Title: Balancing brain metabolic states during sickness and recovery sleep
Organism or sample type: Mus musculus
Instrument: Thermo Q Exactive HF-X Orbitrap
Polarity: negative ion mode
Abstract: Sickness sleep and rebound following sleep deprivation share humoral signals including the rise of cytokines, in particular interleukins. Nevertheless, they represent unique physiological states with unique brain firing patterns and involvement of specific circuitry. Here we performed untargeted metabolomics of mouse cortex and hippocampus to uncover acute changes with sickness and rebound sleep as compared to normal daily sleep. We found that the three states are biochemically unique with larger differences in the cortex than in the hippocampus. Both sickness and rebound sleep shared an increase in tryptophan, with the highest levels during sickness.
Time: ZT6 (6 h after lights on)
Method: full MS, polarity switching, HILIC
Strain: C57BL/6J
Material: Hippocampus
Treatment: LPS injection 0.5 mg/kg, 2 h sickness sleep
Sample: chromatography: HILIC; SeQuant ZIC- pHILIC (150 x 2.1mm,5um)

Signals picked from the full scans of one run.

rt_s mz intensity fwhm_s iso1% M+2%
468 115.0763 4.4e6 6 - -
468 101.0243 1.2e6 9 - -
468 166.9935 1.1e6 14 - -
469 121.0294 3.7e6 6 - -
469 195.0508 2.4e6 6 8 -
469 85.0294 1.1e6 6 - -
469 96.9773 7.0e5 32 - -
471 84.0090 1.2e6 16 - -
471 156.9459 7.8e5 8 - -
472 195.0508 2.9e6 8 6 -
472 95.9801 1.0e6 76 - -
474 96.9695 2.0e6 16 - -
474 157.0365 1.4e6 10 5 -
474 94.9901 5.0e5 19 - -
475 115.0763 4.4e6 8 - -
475 116.9284 4.6e5 64 - -
477 96.9773 6.1e5 73 - -
478 93.0344 3.8e6 14 - -
478 383.0465 1.4e6 43 - -
478 85.0294 1.2e6 11 - -
478 99.0086 9.4e5 17 - -
478 174.0167 9.3e5 8 - -
478 142.9984 8.0e5 21 - -
478 234.9232 5.5e5 42 - -
478 376.1357 2.9e5 8 - -
479 121.0293 3.9e6 14 - -
479 181.0716 3.0e6 10 - -
479 173.0929 1.4e6 9 7 -
479 166.9935 1.0e6 11 - -
479 145.0140 9.0e5 20 - -
479 190.0356 7.1e5 42 - -
482 76.9699 7.7e5 6 - -
482 253.0927 3.2e5 10 - -
483 165.0403 2.4e6 21 6 -
483 348.0867 3.3e5 10 - -
484 99.0086 8.9e5 6 - -
485 617.2049 8.4e5 8 24 -
485 518.1360 4.7e5 9 21 -
486 219.1752 3.2e6 21 - -
486 73.0294 2.4e6 8 - -
486 209.0301 2.4e6 60 - -
486 85.0294 1.1e6 14 - -
486 401.0569 1.1e6 27 16 -
486 500.1256 1.0e6 10 18 -
486 170.0457 5.0e5 10 - -
486 320.0919 4.5e5 9 12 -
486 519.1862 3.8e5 11 23 -
487 138.0195 3.6e6 10 - -
487 165.0404 3.0e6 19 5 -
487 174.9565 2.9e6 27 - -
487 129.0919 2.3e6 8 - -
487 290.0880 1.5e6 9 12 -
487 76.9700 8.1e5 6 - -
487 381.0308 2.9e5 25 - -
488 93.0345 3.7e6 10 - -
488 333.0495 4.9e5 11 12 -
489 96.9695 1.7e6 9 - -
491 174.0168 4.6e6 8 - -
491 111.0086 2.7e6 7 - -
492 84.0090 1.2e6 10 - -
492 112.9879 9.6e5 44 - -
493 115.0035 1.4e6 5 - -
493 145.0141 8.6e5 12 - -
493 117.0192 7.3e5 33 - -
494 143.1076 3.0e6 12 - -
494 111.0086 2.5e6 6 7 -
494 190.0356 9.2e5 19 - -
494 102.0195 4.0e5 38 - -
494 347.1029 3.4e5 20 - -
495 101.0607 3.9e6 8 - -
495 93.0345 3.7e6 4 - -
495 87.0451 2.9e6 4 - -
495 129.0919 2.3e6 11 - -
495 73.0294 2.2e6 36 - -
496 91.0220 4.6e6 6 - -
496 219.1752 3.4e6 8 - -
497 174.8987 5.2e5 79 - -
497 356.9757 4.6e5 11 - -
498 373.0386 2.3e6 8 29 -
498 135.0297 2.1e6 4 - -
498 372.0308 4.6e5 9 - -
498 123.9463 4.0e5 6 - -
498 105.9358 3.1e5 64 - -
500 175.0051 4.0e6 8 7 -
500 71.0138 7.1e5 82 - -
500 175.0109 7.1e5 10 - -
500 175.0343 6.8e5 11 - -
500 201.0211 4.7e5 12 - -
500 389.0125 3.6e5 8 - -
500 362.1026 3.1e5 16 - -
501 87.0450 3.1e6 11 - -
501 350.0488 1.7e6 11 - -
501 421.0793 1.6e6 9 20 -
501 156.9459 1.3e6 33 - -
501 365.0358 1.1e6 11 13 -
501 348.9326 1.1e6 8 - -
501 423.0949 1.0e6 8 - -
501 393.0481 9.4e5 10 - -
501 113.0243 7.7e5 13 - -
501 437.0196 7.0e5 9 - -
